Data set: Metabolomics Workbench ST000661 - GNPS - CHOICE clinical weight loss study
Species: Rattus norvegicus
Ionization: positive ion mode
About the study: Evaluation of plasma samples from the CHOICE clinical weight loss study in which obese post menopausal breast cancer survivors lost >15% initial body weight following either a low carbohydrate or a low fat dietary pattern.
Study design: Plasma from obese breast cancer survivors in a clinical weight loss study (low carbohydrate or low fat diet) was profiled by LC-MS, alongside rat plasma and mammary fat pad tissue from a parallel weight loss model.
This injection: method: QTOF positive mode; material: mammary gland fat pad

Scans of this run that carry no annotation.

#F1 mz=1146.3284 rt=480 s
1146.3271 : 1000,
371.1019 : 631,
1111.2904 : 601,
445.1211 : 594,
429.0894 : 589,
355.0709 : 566,
503.1083 : 327,
281.0520 : 246,
341.0188 : 240,
519.1396 : 171,
266.9998 : 105,
577.1263 : 89,
1095.2572 : 85,
221.0852 : 83,
297.0833 : 74,
415.0374 : 71,
651.1456 : 58,
889.2335 : 53

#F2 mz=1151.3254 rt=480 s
1151.3218 : 1000,
1116.2878 : 232,
357.0689 : 107,
355.0710 : 98,
373.1009 : 94,
431.0880 : 91,
371.1018 : 84,
356.0716 : 78,
447.1193 : 74,
372.1035 : 73,
432.0881 : 59,
429.0886 : 59,
430.0893 : 59,
358.0688 : 55,
374.1008 : 53,
448.1197 : 49,
446.1212 : 49,
445.1207 : 45

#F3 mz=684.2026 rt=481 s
684.2023 : 1000,
429.0889 : 375,
341.0179 : 292,
355.0694 : 209,
221.0841 : 59,
281.0506 : 56,
207.0330 : 46,
266.9990 : 44,
400.9840 : 36,
147.0651 : 27,
324.9865 : 21,
445.1158 : 21,
475.0033 : 19,
489.0510 : 18,
73.0492 : 13,
295.1066 : 13,
359.0284 : 12,
682.0333 : 12

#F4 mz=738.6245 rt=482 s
577.5192 : 1000,
465.3194 : 514,
439.3051 : 349,
465.3555 : 289,
439.3381 : 214,
605.5458 : 193,
549.4852 : 145,
493.3903 : 128,
467.3751 : 117,
438.3308 : 85,
437.3242 : 42,
604.5353 : 41,
721.5876 : 41,
265.2546 : 36,
479.3668 : 33,
563.5043 : 29,
523.4711 : 29,
239.2362 : 22

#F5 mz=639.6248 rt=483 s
604.5378 : 1000,
340.2932 : 766,
339.2897 : 690,
342.3090 : 277,
338.2777 : 246,
341.3056 : 244,
337.2740 : 221,
622.5485 : 136,
603.5344 : 46,
265.2526 : 32,
602.6270 : 30,
605.5812 : 29,
266.2562 : 27,
263.2373 : 22

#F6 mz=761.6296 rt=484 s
467.4096 : 1000,
505.3900 : 890,
589.4824 : 785,
184.0730 : 718,
277.2156 : 347,
743.6191 : 304,
561.4515 : 282,
533.4182 : 277,
185.0763 : 118,
477.3577 : 90,
637.4986 : 83,
701.5377 : 78,
487.3771 : 74,
259.2021 : 54,
759.1530 : 49,
437.3262 : 49,
605.5535 : 45,
617.5211 : 45

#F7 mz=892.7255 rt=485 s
892.7209 : 1000,
547.4714 : 217,
613.4830 : 169,
841.6912 : 106,
717.5641 : 98,
561.4512 : 80,
184.0729 : 30,
489.3573 : 27,
629.4775 : 27,
823.6794 : 26,
857.6893 : 26,
491.3730 : 23,
439.3405 : 22,
277.2157 : 20,
577.4453 : 18,
727.5879 : 15,
647.4874 : 15,
874.7063 : 13

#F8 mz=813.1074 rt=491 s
632.6232 : 1000,
265.2707 : 569,
264.2675 : 514,
650.6368 : 384,
631.6189 : 269,
634.6385 : 157,
620.6257 : 145,
630.6117 : 131,
266.2749 : 117,
649.6342 : 82,
253.2700 : 66,
633.6374 : 65,
619.6233 : 58,
491.3719 : 51,
252.2673 : 50,
385.3854 : 49,
282.2795 : 47,
648.6274 : 45

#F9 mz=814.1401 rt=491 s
613.4820 : 1000,
184.0726 : 975,
795.6467 : 703,
633.6286 : 656,
519.4398 : 463,
265.2720 : 417,
533.4174 : 353,
264.2688 : 292,
632.6218 : 268,
713.5671 : 215,
651.6442 : 195,
266.2774 : 177,
277.2160 : 176,
631.6163 : 140,
650.6280 : 134,
621.6307 : 111,
557.4464 : 108,
814.1370 : 107

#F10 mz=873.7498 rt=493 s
688.6330 : 1000,
815.6992 : 507,
600.5092 : 181,
184.0728 : 171,
855.6842 : 167,
520.4437 : 141,
519.4382 : 108,
599.5004 : 96,
838.6656 : 90,
687.6284 : 76,
856.6826 : 74,
822.6646 : 53,
785.5897 : 53,
577.5112 : 50,
617.5027 : 47,
820.6682 : 45,
576.4280 : 45,
645.4913 : 41

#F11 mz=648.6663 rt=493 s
630.6177 : 1000,
264.2691 : 845,
618.6183 : 248,
252.2688 : 192,
282.2790 : 130,
384.3836 : 52,
630.5513 : 51,
284.2953 : 33,
646.5762 : 26

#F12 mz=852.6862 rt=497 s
589.4832 : 1000,
561.4516 : 967,
523.4728 : 929,
817.6912 : 926,
693.5656 : 733,
711.6298 : 543,
184.0734 : 454,
793.6299 : 251,
277.2166 : 186,
669.6316 : 125,
799.6827 : 93,
850.0040 : 87,
227.1283 : 65,
533.4220 : 60,
601.5153 : 56,
602.5223 : 48,
437.3262 : 45,
570.3954 : 42

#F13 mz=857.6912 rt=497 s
857.6890 : 1000,
629.4786 : 379,
577.4455 : 218,
547.4718 : 184,
839.6757 : 109,
293.2108 : 87,
575.4276 : 34,
603.4617 : 30,
631.4977 : 29,
184.0735 : 28,
601.4444 : 19,
840.6741 : 18,
822.6718 : 11,
854.9537 : 10,
600.5018 : 10,
614.4916 : 10,
560.4423 : 9,
546.4584 : 8

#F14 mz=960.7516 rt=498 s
960.7509 : 1000,
575.5037 : 196,
599.5040 : 157,
491.3744 : 131,
601.5204 : 47,
537.3781 : 42,
551.3936 : 40,
891.7103 : 38,
503.3707 : 30,
337.2742 : 30,
653.4772 : 27,
909.7173 : 27,
531.4059 : 18,
629.4772 : 18,
834.6496 : 18,
533.4213 : 17,
849.6954 : 17,
957.7043 : 16

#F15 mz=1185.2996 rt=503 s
1185.3074 : 1000,
429.0881 : 399,
355.0683 : 359,
503.1054 : 246,
281.0498 : 163,
503.3689 : 118,
341.0148 : 90,
221.0820 : 82,
295.1060 : 74,
937.7368 : 68,
576.4974 : 56,
505.3918 : 55,
1169.2847 : 46,
651.1534 : 46,
415.0429 : 46,
577.1300 : 40,
504.3806 : 38,
575.5007 : 38

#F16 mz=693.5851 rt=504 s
693.5856 : 1000,
588.5071 : 247,
396.3188 : 168,
408.3207 : 134,
395.3210 : 132,
407.3159 : 85,
602.5222 : 74,
676.5837 : 71,
394.3031 : 43,
658.5594 : 39,
393.2988 : 35,
398.3341 : 31,
263.2404 : 28,
380.2863 : 26,
676.5519 : 25,
379.2895 : 24,
391.3091 : 23,
434.3427 : 21

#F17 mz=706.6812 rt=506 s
706.6830 : 1000,
384.3204 : 308,
59.0646 : 235,
385.3214 : 230,
601.5097 : 189,
383.3177 : 167,
341.3053 : 149,
689.5621 : 146,
339.2903 : 118,
605.5498 : 110,
432.3172 : 94,
409.3314 : 88,
517.4304 : 68,
433.3219 : 67,
288.2415 : 67,
463.3775 : 67,
491.4059 : 63,
630.6210 : 61

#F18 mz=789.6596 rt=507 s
789.6587 : 1000,
495.4416 : 477,
589.4826 : 406,
533.4185 : 376,
561.4509 : 182,
277.2159 : 152,
771.6500 : 135,
505.3899 : 82,
184.0732 : 77,
617.5126 : 68,
604.5414 : 35,
259.2049 : 30,
571.4684 : 18,
333.2435 : 16,
185.0775 : 15,
313.2773 : 13,
241.1975 : 13,
507.3959 : 12

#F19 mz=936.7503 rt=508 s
936.7480 : 1000,
575.5033 : 282,
503.3730 : 144,
479.3734 : 95,
491.3732 : 84,
467.3737 : 82,
493.3887 : 47,
517.3878 : 43,
551.5031 : 35,
505.3882 : 34,
933.7673 : 28,
313.2743 : 28,
529.3878 : 23,
663.4827 : 17,
337.2741 : 17,
629.4775 : 16,
477.3563 : 15,
465.3584 : 15

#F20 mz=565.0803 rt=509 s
371.0547 : 1000,
195.0354 : 269,
329.0081 : 112,
565.0814 : 56,
353.0439 : 55,
310.9958 : 51,
116.9689 : 51,
268.9520 : 26

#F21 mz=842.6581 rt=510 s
195.0357 : 1000,
824.6828 : 589,
614.4853 : 336,
548.4764 : 238,
588.4675 : 222,
184.0734 : 187,
587.4684 : 124,
562.4548 : 123,
825.6738 : 123,
616.5016 : 121,
742.5994 : 121,
613.4810 : 104,
657.5781 : 91,
547.4739 : 87,
277.2162 : 85,
560.4411 : 82,
116.9681 : 64,
278.2178 : 63

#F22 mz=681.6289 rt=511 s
576.5061 : 1000,
408.3197 : 793,
407.3157 : 589,
384.3192 : 582,
383.3159 : 491,
575.5031 : 179,
263.2369 : 74,
264.2401 : 56,
604.5363 : 45,
380.2876 : 39,
379.2840 : 33,
664.5582 : 32,
239.2368 : 27,
679.4318 : 24,
382.3028 : 24,
245.2265 : 22,
410.3335 : 20

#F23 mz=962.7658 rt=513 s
962.7651 : 1000,
601.5191 : 347,
491.3733 : 141,
493.3886 : 138,
577.5178 : 114,
503.3728 : 99,
505.3887 : 87,
517.3891 : 39,
339.2885 : 37,
519.4036 : 35,
537.3780 : 30,
539.3925 : 29,
893.7141 : 28,
551.3945 : 27,
553.4099 : 26,
337.2732 : 25,
959.7093 : 24,
836.6598 : 24

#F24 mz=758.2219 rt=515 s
758.2218 : 1000,
281.0518 : 254,
503.1048 : 143,
429.0855 : 130,
415.0330 : 97,
341.0179 : 95,
436.3514 : 65,
435.3496 : 61,
355.0681 : 48,
221.0848 : 42,
207.0340 : 38,
266.9988 : 25,
147.0655 : 25,
295.1041 : 21,
369.1200 : 20,
184.0734 : 17,
73.0514 : 16,
324.9922 : 15

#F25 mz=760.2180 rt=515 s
760.2201 : 1000,
184.0737 : 146,
505.1031 : 90,
281.0491 : 82,
531.4025 : 77,
283.0459 : 77,
479.3727 : 57,
431.0869 : 53,
503.1052 : 52,
355.0671 : 50,
341.0241 : 49,
343.0101 : 38,
221.0859 : 37,
147.0655 : 36,
742.6094 : 36,
505.1200 : 36,
282.0513 : 35,
547.4741 : 35

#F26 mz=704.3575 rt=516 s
184.0726 : 1000,
409.3272 : 670,
407.3177 : 668,
431.0857 : 516,
433.4280 : 459,
341.0152 : 408,
563.4601 : 393,
383.3099 : 216,
373.0887 : 213,
601.5033 : 135

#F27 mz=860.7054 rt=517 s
860.7166 : 1000,
825.6978 : 548,
675.6258 : 238,
632.4962 : 147,
604.4683 : 117,
550.4908 : 115,
549.4885 : 100,
606.4786 : 97,
547.4715 : 83,
578.4549 : 78,
545.4568 : 77,
842.6959 : 75,
597.4891 : 68,
631.4922 : 66,
293.2109 : 65,
573.4893 : 64,
571.4730 : 55,
843.6966 : 53

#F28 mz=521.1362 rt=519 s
281.0508 : 1000,
521.1393 : 837,
283.0487 : 761,
505.1077 : 619,
417.0343 : 353,
223.0631 : 326,
328.9593 : 261,
282.0507 : 259,
207.0321 : 224,
147.0646 : 194,
326.9675 : 152,
299.0671 : 121,
342.0237 : 117,
327.9635 : 115,
301.0579 : 99,
297.0839 : 98,
400.9864 : 76,
503.1012 : 71

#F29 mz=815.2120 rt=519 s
355.0712 : 1000,
184.0737 : 452,
603.0300 : 338,
281.0518 : 329,
533.4247 : 316,
503.1023 : 298,
615.5063 : 271,
797.0622 : 238,
429.0871 : 226,
815.2039 : 225,
621.0526 : 194,
559.4398 : 188,
621.0264 : 180,
531.4016 : 172,
796.6824 : 168,
427.0134 : 164,
221.0838 : 162,
341.0204 : 109

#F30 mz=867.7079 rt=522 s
867.7075 : 1000,
849.6954 : 153,
613.4818 : 121,
573.4868 : 75,
587.4655 : 64,
611.4676 : 49,
767.6168 : 17,
277.2172 : 16,
589.4813 : 15,
585.4525 : 13,
727.5875 : 11,
595.4702 : 10,
864.9714 : 7,
557.4542 : 7,
593.4603 : 6,
753.6063 : 6,
726.6459 : 6,
539.4425 : 6
